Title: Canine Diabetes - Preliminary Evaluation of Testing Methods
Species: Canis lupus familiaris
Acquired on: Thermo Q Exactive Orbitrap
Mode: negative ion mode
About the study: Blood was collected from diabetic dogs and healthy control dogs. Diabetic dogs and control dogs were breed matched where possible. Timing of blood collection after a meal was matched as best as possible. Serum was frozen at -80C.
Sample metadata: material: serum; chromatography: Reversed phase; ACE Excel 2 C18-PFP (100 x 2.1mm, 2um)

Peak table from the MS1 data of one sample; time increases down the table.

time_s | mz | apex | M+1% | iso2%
4 | 92.0251 | 3.8e5 | - | -
4 | 125.0357 | 3.5e5 | - | -
4 | 107.0250 | 3.4e5 | - | -
4 | 136.0517 | 3.3e5 | - | -
4 | 231.9316 | 3.1e5 | 14 | -
4 | 152.9785 | 2.8e5 | - | -
4 | 111.0200 | 2.8e5 | - | -
4 | 164.9570 | 2.3e5 | - | -
4 | 140.0467 | 2.3e5 | - | -
4 | 141.0306 | 2.3e5 | - | -
4 | 95.0248 | 2.1e5 | - | -
4 | 152.0466 | 2.1e5 | - | -
4 | 198.9363 | 1.9e5 | - | -
4 | 98.0245 | 1.9e5 | - | -
4 | 123.0201 | 1.8e5 | - | -
4 | 164.0467 | 1.5e5 | - | -
4 | 97.0405 | 1.5e5 | - | -
4 | 127.0514 | 1.4e5 | - | -
4 | 137.0357 | 1.4e5 | - | -
4 | 116.0353 | 1.2e5 | - | -
4 | 121.0408 | 1.2e5 | - | -
4 | 82.0294 | 1.2e5 | - | -
4 | 166.0622 | 1.1e5 | - | -
4 | 150.9829 | 9.9e4 | - | -
4 | 255.9162 | 9.5e4 | - | -
4 | 186.9316 | 9.4e4 | - | -
4 | 207.9312 | 8.2e4 | - | -
4 | 91.0298 | 8.1e4 | - | -
4 | 299.9193 | 7.9e4 | - | -
4 | 130.0146 | 4.4e5 | - | -
4 | 124.0278 | 1.7e5 | - | -
4 | 112.0040 | 1.7e5 | - | -
4 | 114.0196 | 1.6e5 | - | -
4 | 155.9915 | 1.3e5 | - | -
4 | 96.0088 | 9.6e4 | - | -
4 | 157.0254 | 9.6e4 | - | -
4 | 86.0244 | 8.5e4 | - | -
4 | 169.0255 | 8.1e4 | - | -
5 | 188.9128 | 4.4e5 | - | -
5 | 103.0034 | 2.8e5 | - | -
5 | 199.9812 | 9.9e4 | - | -
5 | 344.8798 | 9.3e4 | - | -
5 | 232.9027 | 3.6e5 | 7 | 11
5 | 322.8978 | 2.1e5 | - | -
5 | 178.8840 | 1.9e5 | - | -
5 | 185.9131 | 1.4e5 | - | -
6 | 164.8360 | 2.2e5 | - | -
6 | 80.9744 | 1.9e5 | - | -
6 | 161.0455 | 3.5e5 | 8 | -
6 | 207.0509 | 2.7e5 | 9 | -
6 | 197.8079 | 1.8e5 | - | -
7 | 88.9666 | 1.1e5 | - | -
8 | 195.8109 | 1.6e5 | - | -
8 | 199.8050 | 8.1e4 | - | -
8 | 92.0250 | 5.0e5 | - | -
8 | 118.0145 | 3.4e5 | - | -
8 | 138.0309 | 1.2e5 | - | -
9 | 132.0302 | 2.4e5 | - | -
10 | 103.0146 | 1.6e5 | - | -
11 | 72.9925 | 4.9e5 | 3 | -
11 | 75.0082 | 1.4e5 | - | -
11 | 92.0067 | 1.4e5 | - | -
11 | 89.0096 | 1.6e5 | - | -
13 | 92.0066 | 1.4e5 | - | -
14 | 92.0066 | 1.6e5 | - | -
14 | 255.8220 | 8.3e4 | - | -
15 | 89.0096 | 1.5e5 | - | -
17 | 148.9546 | 9.0e4 | - | -
18 | 100.9879 | 7.8e4 | - | -
20 | 93.0075 | 8.2e4 | - | -
21 | 92.0066 | 1.7e5 | - | -
21 | 75.0082 | 1.1e5 | - | -
21 | 92.0250 | 1.7e5 | - | -
21 | 87.0084 | 3.3e5 | - | -
22 | 89.0097 | 1.6e5 | - | -
22 | 112.9990 | 2.5e5 | - | -
23 | 100.9879 | 8.4e4 | - | -
25 | 92.0066 | 1.7e5 | - | -
26 | 232.9744 | 9.8e4 | - | -
26 | 133.0142 | 1.5e5 | - | -
26 | 204.9795 | 8.0e4 | - | -
27 | 134.9939 | 1.5e5 | - | -
27 | 118.9986 | 5.2e5 | - | -
27 | 178.9834 | 2.0e5 | - | -
27 | 89.0238 | 1.3e5 | - | -
28 | 186.9648 | 1.4e5 | - | -
30 | 92.0250 | 1.1e5 | - | -
30 | 100.9879 | 9.2e4 | - | -
31 | 96.9693 | 4.0e5 | - | -
31 | 92.0066 | 1.8e5 | - | -
32 | 117.9863 | 1.4e5 | - | -
32 | 222.9357 | 9.6e4 | - | -
33 | 90.9920 | 3.8e5 | 4 | -
34 | 88.9662 | 1.6e5 | - | -
34 | 89.0750 | 9.4e4 | - | -
35 | 202.9414 | 3.1e5 | - | -
35 | 320.8858 | 8.7e4 | - | -
35 | 88.8992 | 8.5e4 | - | -
35 | 298.9166 | 2.0e5 | - | -
36 | 175.9593 | 2.0e5 | - | -
36 | 92.0067 | 1.7e5 | - | -
36 | 330.8939 | 9.8e4 | - | -
36 | 136.9323 | 9.7e4 | - | -
36 | 172.9403 | 6.5e5 | 4 | -
36 | 290.9480 | 3.0e5 | 19 | 17
36 | 216.9298 | 2.9e5 | - | -
36 | 302.8983 | 2.5e5 | 4 | -
36 | 208.9170 | 1.4e5 | - | -
36 | 434.8693 | 1.2e5 | - | -
36 | 176.8256 | 1.2e5 | - | -
36 | 244.8921 | 1.1e5 | - | -
36 | 164.9272 | 6.0e5 | - | -
36 | 304.9140 | 5.3e5 | 7 | -
36 | 240.8969 | 2.9e5 | - | -
36 | 154.9329 | 2.1e5 | - | -
36 | 196.9070 | 1.9e5 | - | -
36 | 166.9243 | 1.9e5 | - | -
36 | 288.9363 | 1.7e5 | 19 | -
36 | 198.9039 | 1.2e5 | 16 | 62
36 | 152.9172 | 1.1e5 | - | -
36 | 346.8878 | 1.1e5 | - | -
36 | 524.8633 | 1.1e5 | - | -
36 | 130.9837 | 9.6e4 | 10 | 16
36 | 186.8781 | 8.4e4 | - | -
36 | 294.8849 | 8.3e4 | - | -
36 | 286.9204 | 7.9e4 | 18 | 13
36 | 148.9495 | 7.9e4 | - | -
37 | 418.9032 | 4.1e5 | 8 | -
37 | 180.8620 | 2.6e5 | - | -
37 | 136.8722 | 2.3e5 | - | -
37 | 134.8752 | 2.2e5 | - | -
37 | 178.8650 | 2.0e5 | - | -
37 | 182.8597 | 1.5e5 | - | -
37 | 178.9489 | 1.3e5 | - | -
37 | 138.8700 | 9.6e4 | - | -
37 | 240.9279 | 5.5e5 | 4 | -
37 | 284.9176 | 2.3e5 | - | -
37 | 132.8679 | 2.1e5 | - | -
37 | 134.8654 | 2.0e5 | - | -
37 | 198.9227 | 1.9e5 | - | -
37 | 372.9015 | 1.8e5 | - | -
37 | 176.9616 | 1.6e5 | - | -
37 | 286.9337 | 1.4e5 | - | -
37 | 530.8808 | 1.4e5 | - | -
37 | 330.9244 | 1.3e5 | - | -
37 | 232.9147 | 1.3e5 | - | -
37 | 370.8856 | 1.1e5 | - | -
37 | 224.9506 | 1.1e5 | - | -
37 | 328.9078 | 9.6e4 | - | -
37 | 188.8942 | 7.8e4 | - | -
37 | 308.9154 | 4.8e5 | - | -
37 | 226.9660 | 3.0e5 | 14 | -
37 | 146.9467 | 2.8e5 | - | -
37 | 440.8872 | 2.0e5 | - | -
37 | 352.9050 | 1.4e5 | - | -
37 | 164.9570 | 1.2e5 | - | -
37 | 508.8773 | 1.1e5 | - | -
37 | 374.8865 | 1.0e5 | - | -
37 | 300.9021 | 9.3e4 | - | -
37 | 148.9437 | 9.1e4 | - | -
37 | 125.8999 | 8.5e4 | - | -
37 | 642.8600 | 7.8e4 | - | -
37 | 84.9902 | 5.4e5 | - | -
37 | 268.9526 | 4.8e5 | 5 | -
37 | 228.9601 | 4.7e5 | 6 | -
37 | 376.9029 | 3.0e5 | - | -
37 | 128.9805 | 2.3e5 | - | -
37 | 294.9534 | 2.1e5 | 17 | 15
37 | 512.8790 | 2.0e5 | - | -
37 | 304.9025 | 1.4e5 | - | -
37 | 123.9021 | 1.4e5 | - | -
37 | 340.9369 | 1.3e5 | - | -
37 | 236.9161 | 1.1e5 | - | -
37 | 172.9703 | 8.8e4 | - | -
37 | 184.9702 | 8.5e4 | - | -
37 | 336.9411 | 8.5e4 | - | -
37 | 358.9222 | 5.0e5 | 8 | 13
37 | 514.8941 | 4.6e5 | 11 | -
37 | 582.8842 | 3.4e5 | 17 | -
37 | 362.9403 | 2.4e5 | 22 | 18
37 | 718.8563 | 2.2e5 | - | -
37 | 444.8915 | 1.9e5 | - | -
37 | 402.8847 | 1.6e5 | - | -
37 | 292.9508 | 1.6e5 | - | -
37 | 178.9573 | 1.5e5 | - | -
37 | 404.8828 | 9.2e4 | - | -
37 | 394.8905 | 9.1e4 | - | -
38 | 114.9362 | 3.8e5 | - | -
38 | 448.8908 | 3.6e5 | 13 | -
38 | 446.8753 | 1.8e5 | - | -
38 | 116.9344 | 1.6e5 | - | -
38 | 786.8426 | 1.5e5 | - | -
38 | 514.8620 | 1.3e5 | 50 | -
38 | 716.8407 | 8.8e4 | 52 | -
38 | 648.8757 | 5.9e5 | 14 | 44
38 | 536.8966 | 5.1e5 | 15 | -
38 | 380.9042 | 4.7e5 | 7 | -
38 | 334.9243 | 4.4e5 | - | -
38 | 516.8777 | 3.1e5 | 24 | -
38 | 584.8656 | 3.0e5 | 40 | -
38 | 652.8543 | 2.9e5 | 54 | -
38 | 926.8203 | 2.7e5 | - | -
38 | 402.9115 | 2.4e5 | - | -
38 | 720.8441 | 2.3e5 | - | -
38 | 856.8205 | 2.0e5 | - | -
38 | 823.8428 | 1.7e5 | 58 | -
38 | 490.8656 | 1.2e5 | - | -
38 | 924.8087 | 1.2e5 | - | -
38 | 619.8691 | 1.1e5 | - | -
38 | 378.8886 | 1.1e5 | - | -
38 | 155.9914 | 1.0e5 | - | -
38 | 558.8844 | 1.0e5 | - | -
38 | 760.8544 | 9.9e4 | - | -
38 | 754.8450 | 9.4e4 | - | -
38 | 686.8587 | 9.0e4 | - | -
38 | 654.8695 | 6.4e5 | 46 | -
38 | 722.8571 | 5.8e5 | 50 | -
38 | 790.8455 | 4.9e5 | 59 | -
38 | 858.8325 | 3.6e5 | 68 | -
38 | 757.8592 | 2.3e5 | - | -
38 | 788.8327 | 2.1e5 | - | -
38 | 755.8555 | 1.8e5 | 65 | -
38 | 620.8762 | 1.7e5 | - | -
38 | 688.8660 | 1.7e5 | - | -
38 | 721.8592 | 1.6e5 | - | -
38 | 687.8654 | 1.6e5 | - | -
38 | 857.8353 | 1.5e5 | - | -
38 | 893.8357 | 1.3e5 | 58 | -
38 | 891.8298 | 1.2e5 | - | -
38 | 854.8250 | 1.0e5 | - | -
38 | 994.8077 | 9.5e4 | - | -
38 | 959.8178 | 7.9e4 | 70 | -
38 | 759.3682 | 3.1e5 | - | -
38 | 793.3615 | 2.8e5 | 119 | -
38 | 825.8461 | 2.2e5 | - | -
38 | 789.8475 | 1.7e5 | - | -
38 | 621.8840 | 1.5e5 | - | -
38 | 925.8234 | 1.2e5 | - | -
38 | 767.3539 | 7.9e4 | - | -
38 | 996.8223 | 2.9e5 | 20 | -
38 | 622.8915 | 2.4e5 | - | -
38 | 689.8722 | 2.1e5 | 45 | -
38 | 895.3434 | 2.1e5 | - | -
38 | 698.8664 | 2.1e5 | - | -
38 | 927.8276 | 1.7e5 | - | -
38 | 424.8937 | 1.5e5 | - | -
38 | 963.3299 | 1.5e5 | - | -
38 | 657.3867 | 1.3e5 | - | -
38 | 602.8466 | 1.2e5 | - | -
38 | 519.8995 | 1.1e5 | - | -
38 | 792.3548 | 1.1e5 | - | -
38 | 801.3486 | 8.2e4 | 70 | -
39 | 894.8418 | 5.7e5 | 15 | -
39 | 725.3743 | 2.7e5 | 144 | -
39 | 861.3500 | 2.5e5 | 100 | -
39 | 691.3811 | 1.9e5 | 67 | -
39 | 929.3372 | 1.7e5 | 98 | -
39 | 876.8229 | 1.6e5 | 22 | -
39 | 758.3616 | 9.2e4 | - | -
39 | 961.8202 | 9.2e4 | - | -
39 | 670.8524 | 9.2e4 | - | -
39 | 664.8718 | 8.7e4 | - | -
39 | 724.3660 | 8.5e4 | - | -
39 | 765.8466 | 8.2e4 | - | -
39 | 962.8293 | 3.7e5 | 16 | -
39 | 740.8471 | 3.3e5 | - | -
39 | 800.8487 | 3.0e5 | 19 | -
39 | 827.3556 | 2.7e5 | 56 | -
39 | 808.8355 | 2.5e5 | - | -
39 | 834.8416 | 2.4e5 | 22 | -
39 | 732.8621 | 2.2e5 | 20 | -
39 | 936.8216 | 1.6e5 | - | -
39 | 944.8086 | 1.3e5 | - | -
39 | 970.8146 | 1.1e5 | - | -
39 | 692.8448 | 8.0e4 | - | -
39 | 468.8972 | 6.7e5 | 9 | 10
39 | 798.8158 | 6.6e5 | - | -
39 | 536.8849 | 6.5e5 | - | -
39 | 332.9217 | 5.7e5 | - | -
39 | 866.8038 | 5.7e5 | - | -
39 | 400.9092 | 5.7e5 | - | -
39 | 604.8721 | 5.4e5 | 14 | 10
39 | 934.7920 | 4.3e5 | - | -
39 | 761.8441 | 4.1e5 | 21 | -
39 | 795.8372 | 3.9e5 | - | -
39 | 672.8599 | 3.8e5 | 15 | 15
39 | 727.8501 | 3.8e5 | - | -
39 | 264.9343 | 3.7e5 | - | -
39 | 693.8574 | 3.6e5 | - | -
39 | 863.8258 | 3.2e5 | - | -
39 | 766.8542 | 2.8e5 | 31 | -
39 | 897.8193 | 2.2e5 | 40 | -
39 | 659.8618 | 2.1e5 | - | -
39 | 931.8121 | 1.8e5 | - | -
39 | 902.8291 | 1.6e5 | - | -
39 | 965.8075 | 1.5e5 | 40 | -
39 | 113.9808 | 1.2e5 | - | -
39 | 762.3446 | 1.2e5 | 70 | -
39 | 728.3506 | 1.2e5 | - | -
39 | 456.8629 | 1.2e5 | - | -
39 | 796.3379 | 1.1e5 | - | -
39 | 524.8513 | 1.1e5 | - | -
39 | 388.8757 | 1.1e5 | - | -
39 | 898.3192 | 1.0e5 | 85 | -
39 | 592.8376 | 1.0e5 | - | -
39 | 871.8118 | 9.2e4 | - | -
39 | 338.8777 | 8.7e4 | - | -
39 | 903.3290 | 8.4e4 | - | -
39 | 803.8244 | 8.2e4 | - | -
39 | 320.8891 | 8.1e4 | - | -
39 | 342.8967 | 8.1e4 | - | -
39 | 937.3209 | 7.9e4 | - | -
39 | 232.9349 | 3.8e5 | - | -
39 | 829.8323 | 3.0e5 | - | -
39 | 128.9597 | 2.6e5 | - | -
39 | 98.9556 | 1.4e5 | - | -
39 | 208.9374 | 1.1e5 | - | -
39 | 769.8316 | 1.1e5 | - | -
39 | 298.9064 | 1.1e5 | - | -
39 | 882.7767 | 9.8e4 | - | -
39 | 678.8173 | 9.0e4 | - | -
39 | 610.8261 | 8.7e4 | - | -
39 | 542.8405 | 8.5e4 | - | -
39 | 256.9120 | 8.5e4 | - | -
39 | 864.3263 | 8.1e4 | - | -
39 | 166.9432 | 8.1e4 | - | -
39 | 753.8529 | 3.6e5 | - | -
39 | 719.8591 | 3.5e5 | - | -
39 | 787.8468 | 3.3e5 | - | -
39 | 685.8666 | 2.6e5 | - | -
39 | 651.8721 | 2.1e5 | - | -
40 | 580.8665 | 6.6e5 | - | -
40 | 244.8881 | 4.8e5 | - | -
40 | 146.9467 | 4.6e5 | - | -
40 | 312.8769 | 3.7e5 | - | -
40 | 304.9037 | 3.6e5 | - | -
40 | 380.8638 | 2.9e5 | - | -
40 | 236.9160 | 2.8e5 | - | -
40 | 246.8851 | 1.7e5 | - | -
40 | 552.7774 | 5.2e5 | - | -
40 | 368.8710 | 3.2e5 | - | -
40 | 154.9188 | 2.2e5 | - | -
40 | 176.9006 | 2.0e5 | - | -
40 | 234.8591 | 1.9e5 | - | -
40 | 148.9436 | 1.4e5 | - | -
40 | 538.7542 | 6.2e5 | - | -
40 | 484.7892 | 6.0e5 | - | -
40 | 542.7483 | 5.9e5 | - | -
40 | 610.7357 | 5.0e5 | - | -
40 | 676.7278 | 4.6e5 | - | -
40 | 666.6976 | 4.5e5 | - | -
40 | 606.7419 | 4.3e5 | - | -
40 | 426.8300 | 4.3e5 | - | -
40 | 668.6955 | 3.9e5 | - | -
40 | 602.7038 | 2.4e5 | - | -
40 | 660.6639 | 2.0e5 | - | -
40 | 654.6728 | 1.5e5 | - | -
40 | 314.8606 | 1.1e5 | - | -
40 | 600.7068 | 6.7e5 | - | -
40 | 528.7260 | 5.4e5 | - | -
40 | 658.6658 | 5.4e5 | - | -
40 | 592.6747 | 4.7e5 | - | -
40 | 656.6695 | 4.1e5 | - | -
40 | 596.7139 | 4.0e5 | - | -
40 | 534.7157 | 3.6e5 | - | -
40 | 586.6862 | 3.6e5 | - | -
40 | 476.7575 | 3.1e5 | - | -
40 | 716.6257 | 3.0e5 | - | -
40 | 650.6345 | 2.9e5 | - | -
40 | 714.6294 | 2.0e5 | - | -
40 | 312.8639 | 1.8e5 | - | -
40 | 418.7987 | 1.7e5 | - | -
40 | 618.6604 | 1.2e5 | - | -
40 | 182.8597 | 8.3e4 | - | -
40 | 206.9727 | 6.3e5 | - | -
40 | 466.7288 | 6.1e5 | - | -
40 | 648.6373 | 5.7e5 | - | -
40 | 518.6982 | 4.7e5 | - | -
40 | 636.6121 | 4.5e5 | - | -
40 | 646.6408 | 4.4e5 | 35 | -
40 | 576.6561 | 4.4e5 | - | -
40 | 408.7698 | 4.1e5 | - | -
40 | 150.9829 | 3.3e5 | - | -
40 | 706.5971 | 3.3e5 | - | -
40 | 146.9010 | 2.0e5 | - | -
40 | 704.6012 | 2.0e5 | - | -
40 | 708.5914 | 2.0e5 | - | -
40 | 822.5113 | 2.0e5 | - | -
40 | 188.8939 | 2.0e5 | - | -
40 | 144.9041 | 1.9e5 | - | -
40 | 190.8910 | 1.9e5 | - | -
40 | 610.6297 | 1.8e5 | - | -
40 | 162.9829 | 1.6e5 | - | -
40 | 613.6444 | 1.6e5 | - | -
40 | 766.5510 | 1.5e5 | - | -
40 | 832.5388 | 1.5e5 | - | -
40 | 555.6856 | 1.2e5 | - | -
40 | 820.5069 | 1.1e5 | - | -
40 | 672.6004 | 8.5e4 | - | -
41 | 638.6085 | 6.1e5 | 39 | 68
